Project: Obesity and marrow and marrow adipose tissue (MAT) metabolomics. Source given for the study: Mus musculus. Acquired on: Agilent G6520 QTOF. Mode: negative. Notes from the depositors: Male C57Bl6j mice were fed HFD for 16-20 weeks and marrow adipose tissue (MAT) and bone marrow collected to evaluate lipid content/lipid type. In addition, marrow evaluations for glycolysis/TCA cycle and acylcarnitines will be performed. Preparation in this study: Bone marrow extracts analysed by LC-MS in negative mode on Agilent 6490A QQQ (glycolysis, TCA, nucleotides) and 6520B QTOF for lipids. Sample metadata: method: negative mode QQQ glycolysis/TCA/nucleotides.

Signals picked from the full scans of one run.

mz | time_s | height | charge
259.927 | 6 | 9.8e2 | -
276.050 | 10 | 1.2e3 | -
304.065 | 11 | 8.4e2 | -
199.807 | 14 | 1.1e3 | -
255.827 | 14 | 8.2e2 | -
259.923 | 16 | 8.4e2 | -
280.985 | 18 | 8.7e2 | -
396.867 | 20 | 1.1e3 | -
515.291 | 20 | 8.5e2 | -
335.905 | 21 | 1.0e3 | -
260.919 | 21 | 7.7e2 | -
195.038 | 22 | 7.7e2 | -
470.256 | 23 | 1.2e3 | -
337.902 | 24 | 9.7e2 | -
199.805 | 25 | 9.2e2 | -
171.140 | 26 | 1.0e3 | -
330.976 | 31 | 1.5e3 | -
250.041 | 32 | 1.3e3 | -
199.807 | 32 | 1.2e3 | -
297.032 | 32 | 9.9e2 | -
503.276 | 33 | 1.1e3 | -
265.150 | 34 | 8.8e2 | -
489.277 | 35 | 1.1e3 | -
198.956 | 35 | 8.9e2 | -
195.037 | 35 | 8.5e2 | -
136.893 | 35 | 7.9e2 | -
269.249 | 37 | 7.8e2 | -
338.899 | 38 | 1.0e3 | -
193.056 | 39 | 1.3e3 | -
177.043 | 39 | 1.2e3 | -
297.031 | 40 | 1.1e3 | -
332.921 | 41 | 1.1e3 | -
489.280 | 41 | 1.1e3 | -
389.125 | 41 | 7.8e2 | -
394.979 | 42 | 8.1e2 | -
327.020 | 45 | 1.8e3 | -
291.098 | 45 | 8.2e2 | -
517.272 | 48 | 7.9e2 | 1
262.065 | 51 | 8.8e2 | -
268.905 | 52 | 1.2e3 | -
325.188 | 52 | 8.2e2 | -
488.271 | 52 | 7.8e2 | -
332.918 | 53 | 1.1e3 | -
331.097 | 53 | 7.9e2 | -
263.057 | 54 | 1.4e3 | -
259.924 | 54 | 8.6e2 | -
370.872 | 54 | 8.5e2 | -
281.252 | 56 | 9.9e2 | -
365.035 | 56 | 8.7e2 | -
180.991 | 57 | 7.9e2 | -
171.139 | 59 | 1.1e3 | -
311.171 | 60 | 1.2e3 | -
332.920 | 60 | 1.1e3 | -
341.037 | 60 | 9.9e2 | -
230.988 | 60 | 8.9e2 | -
389.122 | 60 | 8.4e2 | -
513.294 | 60 | 8.0e2 | -
227.205 | 61 | 9.7e2 | -
461.273 | 61 | 8.9e2 | -
421.226 | 64 | 1.0e3 | -
280.988 | 64 | 8.9e2 | -
250.983 | 65 | 1.3e3 | -
330.975 | 67 | 1.2e3 | -
502.257 | 67 | 9.5e2 | -
177.042 | 68 | 1.5e3 | -
253.219 | 68 | 7.7e2 | -
331.097 | 69 | 9.6e2 | -
486.253 | 69 | 8.3e2 | -
280.983 | 70 | 9.2e2 | -
299.206 | 70 | 9.2e2 | -
489.280 | 70 | 8.9e2 | -
313.913 | 71 | 9.0e2 | -
325.189 | 71 | 9.0e2 | -
338.899 | 73 | 8.5e2 | -
276.935 | 73 | 8.1e2 | -
335.903 | 73 | 7.8e2 | -
529.286 | 73 | 7.6e2 | -
624.324 | 74 | 1.2e3 | -
199.807 | 74 | 9.9e2 | -
290.910 | 74 | 9.4e2 | -
587.349 | 74 | 9.3e2 | -
250.039 | 75 | 1.1e3 | -
330.978 | 76 | 1.4e3 | -
316.064 | 76 | 1.2e3 | -
329.093 | 76 | 1.1e3 | -
299.203 | 77 | 1.0e3 | -
250.043 | 79 | 1.1e3 | -
209.067 | 80 | 1.1e3 | -
180.993 | 80 | 8.3e2 | -
501.268 | 80 | 8.2e2 | -
272.886 | 82 | 8.7e2 | -
253.021 | 83 | 7.8e2 | -
311.171 | 84 | 9.4e2 | -
470.261 | 84 | 8.2e2 | -
330.972 | 86 | 1.1e3 | -
291.104 | 86 | 8.5e2 | -
157.125 | 88 | 1.1e3 | -
209.070 | 88 | 9.7e2 | -
241.218 | 88 | 9.6e2 | -
773.357 | 89 | 1.4e3 | -
371.069 | 89 | 9.5e2 | -
301.220 | 90 | 8.2e2 | -
843.400 | 90 | 7.9e2 | -
643.297 | 91 | 1.8e3 | 1
417.324 | 91 | 1.4e3 | -
831.395 | 91 | 1.2e3 | -
801.375 | 91 | 9.9e2 | -
797.380 | 91 | 9.0e2 | -
729.350 | 92 | 1.7e3 | -
847.406 | 92 | 1.2e3 | -
703.327 | 92 | 1.1e3 | -
751.352 | 92 | 1.0e3 | -
861.405 | 92 | 9.7e2 | 1
775.380 | 92 | 9.7e2 | -
672.318 | 92 | 8.0e2 | -
325.185 | 92 | 7.8e2 | -
687.318 | 93 | 1.9e3 | 1
597.275 | 93 | 1.9e3 | -
619.277 | 93 | 1.8e3 | -
627.292 | 93 | 1.8e3 | -
553.254 | 93 | 1.6e3 | -
701.330 | 93 | 1.5e3 | -
685.325 | 93 | 1.5e3 | -
587.282 | 93 | 1.5e3 | -
571.259 | 93 | 1.4e3 | -
521.262 | 93 | 1.3e3 | -
763.356 | 93 | 1.3e3 | -
477.242 | 93 | 1.1e3 | -
481.210 | 93 | 1.1e3 | -
719.345 | 93 | 1.0e3 | -
799.378 | 93 | 8.5e2 | -
839.393 | 93 | 7.7e2 | -
573.259 | 94 | 1.5e3 | -
707.335 | 94 | 1.1e3 | -
530.295 | 95 | 1.7e3 | -
467.208 | 95 | 1.0e3 | -
367.068 | 96 | 1.1e3 | -
556.292 | 96 | 8.8e2 | -
458.225 | 97 | 1.5e3 | -
447.246 | 97 | 1.3e3 | -
636.350 | 97 | 1.1e3 | -
402.148 | 97 | 1.0e3 | -
678.350 | 97 | 8.1e2 | -
380.977 | 98 | 1.5e3 | -
330.978 | 98 | 1.5e3 | -
391.126 | 98 | 1.4e3 | -
263.062 | 98 | 1.3e3 | -
518.276 | 98 | 1.2e3 | -
459.302 | 98 | 1.0e3 | -
680.339 | 98 | 9.0e2 | -
528.273 | 99 | 1.8e3 | -
253.020 | 99 | 1.6e3 | -
372.140 | 99 | 1.5e3 | -
250.984 | 99 | 1.4e3 | -
333.115 | 99 | 1.3e3 | -
402.999 | 99 | 1.1e3 | -
444.979 | 99 | 1.0e3 | -
280.987 | 99 | 8.6e2 | -
136.864 | 99 | 8.1e2 | -
174.061 | 99 | 7.6e2 | -
415.183 | 100 | 1.8e3 | -
689.344 | 100 | 1.6e3 | -
519.263 | 100 | 1.5e3 | -
532.302 | 100 | 1.5e3 | -
537.262 | 100 | 1.5e3 | -
275.109 | 100 | 1.5e3 | -
484.234 | 100 | 1.4e3 | -
257.929 | 100 | 1.3e3 | -
275.055 | 100 | 1.2e3 | -
290.070 | 100 | 1.1e3 | -
562.293 | 100 | 9.0e2 | -
538.959 | 100 | 8.2e2 | -
460.236 | 101 | 1.8e3 | -
304.066 | 101 | 1.7e3 | -
514.280 | 101 | 1.7e3 | -
360.144 | 101 | 1.7e3 | -
458.220 | 101 | 1.6e3 | -
498.247 | 101 | 1.2e3 | -
558.290 | 101 | 1.2e3 | -
662.358 | 101 | 1.1e3 | -
358.162 | 101 | 1.1e3 | -
259.925 | 101 | 9.8e2 | -
396.866 | 101 | 8.6e2 | -
306.062 | 101 | 8.4e2 | -
132.870 | 102 | 1.8e3 | -
289.102 | 102 | 1.3e3 | -
374.147 | 102 | 1.1e3 | -
212.930 | 102 | 1.0e3 | -
198.956 | 102 | 1.0e3 | -
624.309 | 102 | 9.3e2 | -
592.311 | 102 | 7.8e2 | -
725.357 | 103 | 1.8e3 | -
407.281 | 103 | 1.7e3 | -
195.036 | 103 | 1.6e3 | -
164.838 | 103 | 1.4e3 | -
257.822 | 103 | 1.1e3 | -
666.324 | 104 | 8.6e2 | -
390.256 | 104 | 8.0e2 | -
526.245 | 105 | 1.8e3 | -
723.357 | 105 | 1.6e3 | -
764.361 | 105 | 9.6e2 | -
484.220 | 106 | 1.7e3 | -
730.352 | 106 | 1.7e3 | -
446.240 | 106 | 1.6e3 | -
442.186 | 106 | 1.2e3 | -
570.271 | 108 | 1.6e3 | -
873.424 | 108 | 1.4e3 | -
524.252 | 108 | 1.4e3 | -
510.238 | 108 | 1.3e3 | -
758.368 | 108 | 1.3e3 | -
857.416 | 108 | 1.2e3 | -
654.325 | 109 | 1.5e3 | -
426.171 | 109 | 1.5e3 | -
718.343 | 109 | 1.4e3 | -
887.434 | 109 | 1.4e3 | -
889.433 | 109 | 1.2e3 | -
786.378 | 109 | 1.1e3 | -
853.427 | 109 | 1.0e3 | -
837.399 | 110 | 1.7e3 | -
638.330 | 110 | 1.5e3 | -
119.023 | 110 | 1.4e3 | -
921.445 | 110 | 1.2e3 | -
666.335 | 110 | 1.1e3 | -
742.374 | 110 | 1.1e3 | -
899.454 | 110 | 1.1e3 | -
540.250 | 111 | 1.8e3 | -
474.250 | 111 | 1.7e3 | -
811.405 | 111 | 1.7e3 | -
835.400 | 111 | 1.7e3 | -
859.414 | 111 | 1.6e3 | -
538.266 | 111 | 1.6e3 | -
797.388 | 111 | 1.5e3 | -
839.398 | 111 | 1.5e3 | -
795.393 | 111 | 1.5e3 | -
825.401 | 111 | 1.5e3 | -
680.359 | 111 | 1.4e3 | -
456.205 | 111 | 1.3e3 | -
855.415 | 111 | 1.3e3 | -
454.207 | 111 | 1.3e3 | -
678.335 | 111 | 1.2e3 | -
520.253 | 111 | 1.2e3 | -
736.364 | 111 | 1.2e3 | -
885.439 | 111 | 1.2e3 | -
792.374 | 111 | 1.2e3 | -
610.310 | 111 | 1.2e3 | -
905.437 | 111 | 1.2e3 | -
893.437 | 111 | 1.1e3 | -
895.429 | 111 | 1.1e3 | -
514.263 | 112 | 1.9e3 | -
823.390 | 112 | 1.9e3 | -
903.438 | 112 | 1.7e3 | -
670.327 | 112 | 1.6e3 | -
841.414 | 112 | 1.6e3 | -
849.407 | 112 | 1.5e3 | -
646.306 | 112 | 1.5e3 | -
764.367 | 112 | 1.4e3 | -
919.443 | 112 | 1.4e3 | -
875.432 | 112 | 1.4e3 | -
608.317 | 112 | 1.3e3 | -
762.361 | 112 | 1.3e3 | -
652.321 | 112 | 1.2e3 | -
883.440 | 112 | 1.2e3 | -
907.442 | 112 | 1.0e3 | -
165.045 | 113 | 1.9e3 | -
297.139 | 113 | 1.8e3 | -
877.422 | 113 | 1.8e3 | -
813.402 | 113 | 1.7e3 | -
664.354 | 113 | 1.6e3 | -
116.909 | 113 | 1.5e3 | -
636.339 | 113 | 1.5e3 | -
109.064 | 113 | 1.5e3 | -
648.309 | 113 | 1.4e3 | -
744.361 | 113 | 1.4e3 | -
704.346 | 113 | 1.2e3 | -
291.144 | 113 | 1.1e3 | -
937.452 | 113 | 1.0e3 | -
734.348 | 114 | 1.8e3 | -
257.135 | 114 | 1.8e3 | -
512.242 | 114 | 1.7e3 | -
97.068 | 114 | 1.5e3 | -
217.110 | 114 | 1.5e3 | -
901.453 | 114 | 1.4e3 | -
168.987 | 114 | 1.4e3 | -
881.423 | 114 | 1.3e3 | -
917.448 | 114 | 1.3e3 | -
404.207 | 114 | 1.1e3 | -
227.128 | 115 | 1.8e3 | -
157.125 | 115 | 1.7e3 | -
781.377 | 115 | 1.7e3 | -
879.415 | 115 | 1.7e3 | -
353.151 | 115 | 1.7e3 | -
87.010 | 115 | 1.7e3 | -
319.173 | 115 | 1.6e3 | -
564.302 | 115 | 1.5e3 | -
281.141 | 115 | 1.5e3 | -
612.297 | 115 | 1.5e3 | -
875.420 | 115 | 1.4e3 | -
694.329 | 115 | 1.4e3 | -
73.031 | 115 | 1.4e3 | -
434.226 | 115 | 1.3e3 | -
127.078 | 115 | 1.3e3 | -
871.428 | 115 | 1.3e3 | -
648.298 | 115 | 1.3e3 | -
377.195 | 116 | 1.9e3 | -
267.133 | 116 | 1.8e3 | -
540.257 | 116 | 1.7e3 | -
566.293 | 116 | 1.7e3 | -
418.232 | 116 | 1.7e3 | -
303.175 | 116 | 1.7e3 | -
823.394 | 116 | 1.6e3 | -
596.299 | 116 | 1.4e3 | -
440.192 | 116 | 1.4e3 | -
215.096 | 116 | 1.4e3 | -
251.130 | 116 | 1.4e3 | -
891.436 | 116 | 1.3e3 | -
760.366 | 116 | 1.2e3 | -
279.236 | 116 | 1.2e3 | -
186.976 | 117 | 1.9e3 | -
90.988 | 117 | 1.8e3 | -
275.147 | 117 | 1.8e3 | -
137.097 | 117 | 1.8e3 | -
361.177 | 117 | 1.7e3 | -
99.047 | 117 | 1.7e3 | -
598.289 | 117 | 1.7e3 | -
454.200 | 117 | 1.7e3 | -
167.074 | 117 | 1.6e3 | -
123.081 | 117 | 1.3e3 | -
510.254 | 117 | 1.3e3 | -
708.342 | 117 | 1.2e3 | -
893.425 | 117 | 1.2e3 | -
853.411 | 117 | 1.1e3 | -
111.081 | 117 | 1.0e3 | -
95.052 | 118 | 1.8e3 | -
335.162 | 118 | 1.7e3 | -
285.149 | 118 | 1.6e3 | -
160.843 | 118 | 1.5e3 | -
750.356 | 118 | 1.4e3 | -
183.102 | 118 | 1.1e3 | -
289.130 | 119 | 1.6e3 | -
496.234 | 119 | 1.0e3 | -
115.042 | 119 | 1.0e3 | -
652.307 | 122 | 1.2e3 | -
596.289 | 122 | 1.2e3 | -
877.411 | 122 | 9.6e2 | -
722.335 | 122 | 9.0e2 | -
696.335 | 122 | 8.7e2 | -
598.279 | 123 | 1.8e3 | -
604.277 | 123 | 1.6e3 | -
209.937 | 123 | 1.2e3 | -
799.382 | 123 | 1.2e3 | -
329.926 | 123 | 1.1e3 | -
594.272 | 123 | 1.1e3 | -
606.282 | 123 | 1.0e3 | -
198.957 | 123 | 9.0e2 | -
314.909 | 123 | 8.2e2 | -
514.242 | 124 | 1.9e3 | -
694.315 | 124 | 1.7e3 | -
588.275 | 124 | 1.7e3 | -
270.801 | 124 | 1.6e3 | -
440.184 | 124 | 1.6e3 | -
456.201 | 124 | 1.5e3 | -
454.197 | 124 | 1.3e3 | -
554.258 | 124 | 1.1e3 | -
94.927 | 124 | 1.0e3 | -
680.328 | 124 | 8.4e2 | -
530.249 | 125 | 1.8e3 | -
750.342 | 125 | 1.7e3 | -
360.149 | 125 | 1.6e3 | -
349.154 | 125 | 1.4e3 | -
526.247 | 125 | 1.3e3 | -
330.101 | 125 | 1.2e3 | -
640.315 | 125 | 1.1e3 | -
466.223 | 125 | 1.1e3 | -
150.889 | 125 | 1.0e3 | -
510.242 | 125 | 9.1e2 | -
225.057 | 125 | 8.1e2 | -
374.148 | 126 | 1.8e3 | -
323.108 | 126 | 1.8e3 | -
584.311 | 126 | 1.5e3 | -
276.934 | 126 | 9.8e2 | -
458.193 | 127 | 1.7e3 | -
491.228 | 127 | 1.7e3 | -
360.143 | 127 | 1.4e3 | -
307.103 | 127 | 1.4e3 | -
448.202 | 127 | 1.3e3 | -
195.045 | 127 | 1.3e3 | -
361.136 | 127 | 1.3e3 | -
837.384 | 127 | 1.2e3 | -
704.318 | 127 | 1.2e3 | -
390.144 | 128 | 1.8e3 | -
339.037 | 128 | 1.4e3 | -
839.380 | 128 | 1.4e3 | -
564.268 | 128 | 1.1e3 | -
246.061 | 129 | 1.7e3 | -
299.112 | 130 | 1.8e3 | -
408.198 | 130 | 1.4e3 | -
288.072 | 130 | 1.3e3 | -
432.183 | 130 | 1.3e3 | -
536.238 | 130 | 1.2e3 | -
490.227 | 130 | 1.2e3 | -
